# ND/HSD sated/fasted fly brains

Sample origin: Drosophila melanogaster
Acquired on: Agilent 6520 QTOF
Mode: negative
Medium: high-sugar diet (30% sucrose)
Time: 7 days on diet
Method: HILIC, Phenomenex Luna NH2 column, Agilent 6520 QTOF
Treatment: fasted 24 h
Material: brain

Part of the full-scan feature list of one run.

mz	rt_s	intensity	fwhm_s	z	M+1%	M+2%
890.967	616	2.0e3	19	1	47	-
876.955	622	2.3e3	20	2	90	-
116.962	632	2.8e3	119	-	-	-
167.043	641	3.9e3	18	-	-	-
145.061	643	1.4e4	22	1	9	-
255.232	651	2.3e3	70	-	-	-
292.890	655	2.1e3	63	-	-	-
176.044	685	2.1e3	20	-	-	-
176.982	686	2.7e3	92	-	-	-
154.062	690	9.3e3	37	1	16	-
214.047	690	3.8e3	10	-	-	-
232.924	693	8.7e3	87	-	-	-
286.911	693	4.0e3	77	1	16	40
247.041	695	3.5e3	34	-	-	-
208.934	698	4.1e3	30	1	11	39
164.038	703	2.8e3	19	-	-	-
723.480	704	3.8e3	16	-	-	-
522.282	705	5.2e3	13	1	32	-
723.983	709	3.6e3	17	2	48	-
312.907	711	4.2e3	14	1	29	-
710.472	711	2.3e3	26	2	97	-
276.932	711	2.3e3	15	-	-	-
150.886	713	3.4e3	19	-	-	-
332.916	713	3.2e3	14	1	23	-
258.920	714	1.6e4	14	-	-	-
955.972	714	1.4e4	29	1	25	39
268.800	714	9.9e3	13	-	-	-
330.918	714	8.5e3	13	-	-	-
270.797	714	6.6e3	15	-	-	-
266.803	714	6.2e3	14	-	-	-
92.928	714	5.6e3	19	-	-	-
94.925	714	4.2e3	19	-	-	-
257.924	714	3.2e3	14	-	-	-
152.883	714	3.1e3	17	-	-	-
259.920	714	2.8e3	16	-	-	-
329.923	714	2.7e3	9	-	-	-
502.632	714	2.6e3	11	-	-	-
444.673	714	2.6e3	14	-	-	-
326.759	714	2.3e3	15	-	-	-
272.795	714	2.2e3	12	-	-	-
314.904	714	2.1e3	14	-	-	-
520.267	715	5.6e3	12	1	29	-
152.938	719	2.5e3	29	-	-	-
256.851	720	2.2e3	8	-	-	-
258.847	720	2.2e3	7	-	-	-
305.022	725	3.3e3	45	-	-	-
518.251	725	2.9e3	14	1	32	-
304.937	725	2.1e3	24	-	-	-
246.897	731	3.0e3	42	-	-	-
328.983	733	4.5e3	46	1	13	-
223.019	734	2.8e3	42	-	-	-
352.860	735	2.6e3	46	-	-	-
286.972	737	2.8e3	50	-	-	-
345.013	737	2.6e3	40	-	-	-
368.975	737	2.0e3	42	-	-	-
410.986	739	2.2e3	42	-	-	-
254.961	746	2.0e3	12	-	-	-
181.008	747	2.4e3	57	-	-	-
218.103	748	2.6e3	17	-	-	-
228.931	754	2.6e3	79	-	-	-
141.016	755	4.4e4	68	1	6	-
59.015	755	1.0e4	90	1	4	-
294.902	755	4.0e3	68	-	-	-
198.964	755	3.5e3	92	-	-	-
352.943	755	2.1e3	44	-	-	-
246.980	756	6.6e3	56	-	-	-
270.940	756	2.3e3	52	-	-	-
176.983	757	1.1e4	103	-	-	-
188.938	757	8.2e3	80	-	-	-
204.970	757	3.0e3	50	-	-	-
128.035	757	2.9e3	11	-	-	-
334.895	763	2.4e3	47	-	-	-
276.942	764	2.0e3	86	-	-	-
156.954	774	2.3e3	45	-	-	-
194.939	793	4.0e3	78	-	-	-
119.036	795	9.6e3	34	-	-	-
122.967	798	3.1e3	57	-	-	-
156.950	800	3.0e3	73	-	-	-
116.963	803	5.6e3	84	-	-	-
98.952	804	2.4e3	73	-	-	-
204.912	805	3.3e3	66	-	-	-
254.959	810	3.1e3	127	-	-	-
138.942	812	2.3e3	85	-	-	-
248.972	813	2.7e3	86	-	-	-
173.104	834	8.5e3	73	1	14	-
175.042	834	8.0e3	159	-	-	-
207.069	834	3.7e3	186	-	-	-
195.085	834	2.1e3	26	-	-	-
195.080	843	2.2e3	16	-	-	-
136.937	844	4.6e3	147	-	-	-
131.082	845	2.8e3	58	-	-	-
978.985	847	5.1e3	14	2	110	-
210.916	850	2.0e3	51	-	-	-
964.970	856	4.6e3	16	2	106	-
174.954	864	2.6e3	36	-	-	-
155.946	867	2.2e3	135	-	-	-
292.892	868	2.4e3	45	-	-	-
1040.036	898	1.2e4	4	-	-	-
174.955	917	2.7e3	54	-	-	-
234.922	917	2.1e3	25	-	-	-
172.957	918	2.6e4	148	-	-	-
154.947	918	1.7e4	145	-	-	-
232.924	918	1.4e4	83	-	-	-
292.891	918	3.4e3	58	-	-	-
173.957	918	3.0e3	137	-	-	-
210.918	918	2.6e3	47	-	-	-
288.908	918	2.2e3	32	-	-	-
233.924	920	2.3e3	79	-	-	-
310.900	920	2.0e3	90	-	-	-
303.023	942	3.0e3	11	1	15	-
132.030	943	5.1e4	15	1	5	1
154.012	943	5.7e3	16	-	-	-
287.049	943	3.3e3	12	1	10	-
115.003	943	3.0e3	16	-	-	-
115.005	944	2.8e3	16	-	-	-
383.972	944	2.3e3	15	-	-	-
169.986	945	6.2e3	17	-	-	-
146.046	954	3.6e4	13	1	7	2
540.053	954	1.0e4	13	1	23	-
662.101	954	6.8e3	13	1	26	8
128.035	954	4.6e3	14	-	-	-
578.009	955	2.2e3	14	1	26	-
168.027	956	2.9e3	13	-	-	-
184.001	957	4.5e3	13	-	-	-
210.916	969	2.4e3	31	-	-	-
293.081	1009	2.5e3	11	-	-	-
217.083	1012	2.8e3	9	-	-	-
174.956	1019	2.6e3	134	-	-	-
155.946	1021	2.1e3	78	-	-	-
132.936	1022	2.9e3	106	-	-	-
445.050	1022	2.5e3	6	1	15	-
258.920	1023	2.6e3	71	-	-	-
274.104	1024	5.9e3	12	1	23	-
136.937	1024	4.6e3	176	-	-	-
207.069	1028	2.5e3	156	-	-	-
154.947	1029	1.7e4	174	-	-	-
210.922	1033	2.8e3	50	-	-	-
292.891	1037	7.4e3	132	-	-	-
310.902	1050	4.6e3	128	-	-	-
370.868	1053	2.5e3	110	1	33	-
288.909	1060	4.0e3	103	-	-	-
366.886	1061	2.1e3	85	1	21	-
234.921	1062	3.1e3	10	-	-	-
364.889	1066	3.6e3	95	-	-	-
234.922	1068	3.0e3	124	-	-	-
560.140	1091	7.6e3	13	1	29	12
232.924	1092	2.1e4	135	-	-	-
286.912	1093	8.9e3	113	-	-	-
208.934	1093	4.6e3	100	-	-	-
233.924	1093	3.5e3	101	-	-	-
306.076	1104	3.2e4	19	1	14	7
258.921	1104	3.6e3	103	-	-	-
210.927	1104	2.6e3	61	-	-	-
412.824	1120	2.1e3	47	-	-	-
396.865	1121	9.4e3	32	1	29	26
414.873	1121	2.4e3	24	1	37	29
248.972	1122	4.2e3	9	-	-	-
534.808	1122	3.7e3	24	1	50	-
456.832	1122	2.8e3	17	1	38	-
330.032	1122	2.7e3	7	-	-	-
291.083	1123	3.8e4	6	1	13	3
329.030	1123	2.0e4	8	1	11	-
474.842	1123	7.9e3	24	1	40	28
395.869	1123	2.4e3	19	-	-	-
473.844	1123	2.1e3	18	-	-	-
336.898	1124	9.0e3	51	1	26	18
351.011	1124	2.7e3	8	-	-	-
335.901	1124	2.4e3	32	-	-	-
275.090	1125	3.2e3	6	-	-	-
188.056	1127	1.1e4	8	1	11	-
261.073	1127	3.2e3	7	-	-	-
344.005	1128	6.6e3	8	-	-	-
156.029	1130	4.0e3	9	-	-	-
174.040	1131	2.2e5	9	1	9	1
130.051	1131	4.1e4	10	1	6	-
211.996	1131	2.3e3	8	-	-	-
114.020	1132	5.6e3	10	-	-	-
115.004	1132	4.7e3	9	-	-	-
88.041	1133	5.2e3	10	-	-	-
196.022	1133	3.9e3	8	1	14	-
154.964	1141	1.4e4	5	-	-	-
119.036	1141	1.0e4	10	-	-	-
133.030	1141	6.8e3	5	-	-	-
137.044	1142	3.5e4	5	-	-	-
241.018	1142	9.0e3	5	1	11	-
336.915	1142	5.8e3	5	-	-	-
165.035	1142	4.7e3	5	-	-	-
258.938	1142	3.5e3	5	-	-	-
240.021	1142	3.0e3	5	-	-	-
173.974	1142	2.8e3	5	-	-	-
174.972	1142	2.3e3	5	-	-	-
237.005	1142	2.3e3	5	-	-	-
232.941	1143	6.1e3	5	-	-	-
318.996	1143	5.8e3	5	-	-	-
229.023	1147	3.1e3	6	-	-	-
474.854	1147	2.6e3	10	-	-	-
265.051	1148	5.8e4	6	-	-	-
421.003	1148	1.1e4	8	1	12	-
343.029	1148	1.0e4	6	-	-	-
498.982	1148	5.7e3	8	-	-	-
291.092	1148	5.3e3	6	-	-	-
531.098	1148	3.7e3	6	-	-	-
576.958	1149	2.4e3	10	-	-	-
258.931	1150	3.7e3	6	-	-	-
188.972	1150	3.5e3	5	-	-	-
264.049	1150	3.5e3	6	-	-	-
174.043	1151	1.8e4	15	-	-	-
266.943	1152	6.2e3	6	1	12	-
606.075	1155	1.5e4	10	1	21	6
292.894	1155	6.8e3	15	-	-	-
425.082	1155	4.0e3	11	1	24	19
252.917	1155	2.8e3	6	-	-	-
348.905	1155	2.5e3	9	-	-	-
352.864	1155	2.2e3	11	-	-	-
292.892	1158	7.0e3	16	1	24	21
335.902	1158	2.7e3	19	-	-	-
337.901	1159	2.5e3	11	-	-	-
210.924	1159	2.2e3	18	-	-	-
288.951	1160	8.4e3	10	1	15	-
366.928	1160	4.6e3	9	1	26	18
207.071	1160	3.0e3	32	-	-	-
444.905	1160	2.8e3	9	-	-	-
198.956	1160	2.2e3	10	-	-	-
287.953	1160	2.1e3	8	-	-	-
210.919	1161	2.3e3	15	-	-	-
352.858	1161	2.2e3	15	-	-	-
336.900	1162	1.0e4	22	-	-	-
565.047	1162	9.5e3	8	1	21	-
310.903	1162	3.1e3	21	-	-	-
337.898	1162	2.9e3	14	-	-	-
208.936	1162	2.9e3	16	-	-	-
156.947	1162	2.5e3	25	-	-	-
233.925	1162	2.2e3	17	-	-	-
232.926	1163	1.3e4	20	-	-	-
396.866	1163	7.6e3	22	1	34	-
136.938	1163	6.2e3	23	-	-	-
258.922	1163	5.5e3	24	-	-	-
474.843	1163	5.4e3	21	1	41	30
286.913	1163	3.4e3	14	-	-	-
155.948	1163	2.8e3	26	-	-	-
306.077	1163	2.2e3	24	-	-	-
116.963	1163	2.2e3	18	-	-	-
370.870	1163	2.2e3	21	-	-	-
456.832	1163	2.1e3	21	1	44	-
534.810	1164	2.7e3	20	-	-	-
275.090	1167	4.0e3	7	1	14	-
784.150	1167	2.1e3	7	1	28	-
502.011	1171	1.6e4	7	1	24	12
424.034	1171	1.4e4	7	1	20	7
579.988	1171	6.4e3	7	1	39	18
517.030	1171	4.3e3	7	-	-	-
439.052	1171	3.9e3	7	-	-	-
406.023	1171	3.1e3	7	1	26	-
657.965	1171	2.9e3	7	1	29	16
561.977	1171	2.1e3	7	1	34	28
346.057	1172	1.2e5	8	1	13	2
361.075	1172	3.2e4	9	-	-	-
368.038	1172	5.2e3	7	1	11	-
360.074	1172	4.3e3	8	-	-	-
693.119	1172	3.2e3	5	1	25	-
384.012	1172	2.8e3	8	-	-	-
444.031	1176	5.4e3	7	1	14	-
121.030	1179	2.8e5	18	1	8	-
112.938	1179	2.3e3	25	-	-	-
165.019	1180	2.5e5	17	1	8	1
77.041	1180	1.8e4	17	-	-	-
187.001	1180	3.6e3	17	-	-	-
176.941	1185	2.9e3	20	-	-	-
194.943	1185	2.2e3	26	-	-	-
156.941	1185	2.1e3	25	-	-	-
123.035	1185	2.1e3	18	-	-	-
232.921	1186	2.6e3	11	-	-	-
216.928	1186	2.3e3	16	-	-	-
174.948	1191	2.3e4	30	-	-	-
232.919	1191	3.0e3	7	1	20	-
372.858	1194	2.3e3	23	-	-	-
291.084	1195	8.2e3	17	1	13	-
312.891	1195	4.9e3	54	1	17	-
252.924	1195	4.0e3	31	-	-	-
234.915	1196	6.9e3	56	-	-	-
390.867	1196	2.2e3	18	-	-	-
156.945	1203	2.3e3	42	-	-	-
386.033	1205	8.0e3	9	1	15	13
611.144	1218	2.8e4	10	1	27	13
633.127	1218	2.6e3	9	1	34	-
194.906	1219	6.5e3	6	1	20	-
305.069	1219	2.5e3	12	2	30	-
272.882	1220	7.6e3	11	-	-	-
350.860	1221	2.8e3	13	1	30	-
335.901	1224	2.3e3	23	-	-	-
643.115	1226	4.2e3	10	1	25	25
258.921	1229	4.0e3	31	-	-	-
306.077	1232	2.5e3	23	1	20	-
370.021	1232	2.2e3	12	-	-	-
362.051	1234	1.8e4	10	1	14	3
272.881	1242	2.0e3	30	-	-	-
294.885	1243	2.6e3	109	-	-	-
312.895	1244	2.9e3	33	-	-	-
208.932	1252	2.2e3	12	-	-	-
347.040	1261	3.1e4	9	1	14	2
502.994	1261	8.0e3	9	1	29	12
425.016	1261	4.1e3	10	1	20	-
580.971	1261	4.0e3	11	1	32	22
210.918	1266	2.8e3	79	1	13	-
194.938	1275	2.5e3	41	-	-	-
275.018	1280	3.1e3	9	-	-	-
286.912	1282	3.4e3	53	1	18	-
208.935	1284	2.2e3	54	-	-	-
338.896	1286	2.7e3	81	1	25	-
412.824	1286	2.2e3	73	-	-	-
134.036	1296	2.7e3	13	-	-	-
380.989	1297	4.1e3	17	-	-	-
417.097	1298	2.5e3	14	-	-	-
196.036	1298	2.3e3	13	-	-	-
197.040	1299	8.4e4	12	-	-	-
301.013	1299	1.4e4	15	1	8	6
377.993	1299	9.3e3	16	-	-	-
456.968	1299	6.9e3	18	-	-	-
300.016	1299	4.1e3	14	-	-	-
378.991	1300	3.4e4	15	1	15	-
116.026	1300	1.3e4	12	-	-	-
191.020	1300	1.1e4	14	1	9	-
372.970	1300	4.7e3	17	1	23	-
294.993	1301	2.3e3	14	-	-	-
534.943	1304	2.1e3	21	1	31	28
310.904	1305	3.5e3	7	-	-	-
270.880	1317	2.4e3	17	1	22	-
257.924	1318	2.2e3	52	-	-	-
210.918	1319	3.0e3	36	-	-	-
194.938	1320	3.1e3	32	-	-	-
227.944	1329	2.5e3	11	-	-	-
78.960	1329	2.2e3	10	-	-	-
167.978	1330	5.9e3	12	-	-	-
245.955	1330	3.7e3	11	-	-	-
401.911	1330	3.7e3	12	-	-	-
323.933	1331	7.2e3	12	-	-	-
479.887	1331	2.2e3	12	-	-	-
214.914	1349	2.3e3	74	-	-	-
210.919	1350	4.0e3	184	-	-	-
194.939	1350	3.5e3	285	1	15	-
132.936	1350	2.8e3	148	-	-	-
343.995	1350	2.1e3	63	-	-	-
173.958	1351	7.8e3	334	-	-	-
234.919	1351	4.8e3	72	-	-	-
208.935	1351	3.7e3	175	-	-	-
116.963	1352	2.7e3	249	-	-	-
441.040	1360	1.3e4	11	-	-	-
440.039	1360	2.8e3	13	-	-	-
426.022	1361	1.1e4	11	1	15	4
552.818	1369	2.6e3	133	-	-	-
517.037	1371	2.2e3	24	1	42	-
343.072	1372	2.2e3	22	-	-	-
345.008	1385	3.8e3	12	-	-	-
233.924	1386	4.1e3	369	-	-	-
338.986	1386	3.3e3	14	-	-	-
234.920	1390	4.9e3	213	-	-	-
257.925	1391	2.9e3	365	-	-	-
594.776	1391	2.0e3	282	-	-	-
136.937	1393	1.3e4	350	-	-	-
274.881	1397	3.6e3	157	1	20	24
232.925	1398	2.3e4	431	-	-	-
172.958	1399	7.2e4	357	-	-	-
154.948	1399	5.1e4	358	-	-	-
258.921	1399	1.1e4	381	-	-	-
156.946	1399	4.5e3	324	-	-	-
312.901	1400	3.6e3	375	-	-	-
270.881	1400	3.0e3	261	-	-	-
192.904	1400	2.4e3	149	-	-	-
462.067	1402	2.4e3	15	-	-	-
214.914	1416	2.1e3	73	-	-	-
259.921	1464	2.3e3	136	-	-	-
439.876	1467	2.5e3	191	-	-	-
210.921	1474	3.2e3	8	-	-	-
380.906	1509	2.6e3	392	-	-	-
656.793	1510	2.5e3	354	-	-	-
116.963	1527	2.1e3	133	-	-	-
155.947	1529	6.1e3	331	-	-	-
192.903	1529	2.3e3	99	-	-	-
552.818	1530	2.7e3	270	-	-	-
579.815	1531	2.8e3	395	-	-	-
210.917	1532	3.3e3	11	-	-	-
210.921	1539	3.3e3	27	-	-	-
132.936	1544	2.3e3	115	-	-	-
293.891	1547	3.4e3	256	-	-	-
210.919	1547	3.3e3	72	-	-	-
259.921	1550	2.1e3	71	-	-	-
234.919	1591	3.2e3	9	-	-	-
270.882	1591	2.8e3	97	-	-	-
638.783	1616	2.1e3	226	-	-	-
534.809	1620	6.9e3	482	-	-	-
519.849	1622	2.8e3	327	-	-	-
337.898	1624	8.5e3	398	-	-	-
414.874	1624	6.2e3	467	-	-	-
370.868	1624	5.1e3	322	-	-	-
234.922	1624	3.8e3	82	-	-	-
397.865	1625	7.4e3	473	-	-	-
475.842	1625	6.9e3	484	-	-	-
440.872	1625	5.9e3	354	1	37	27
225.011	1625	5.6e3	19	2	19	-
395.868	1626	6.1e3	472	-	-	-
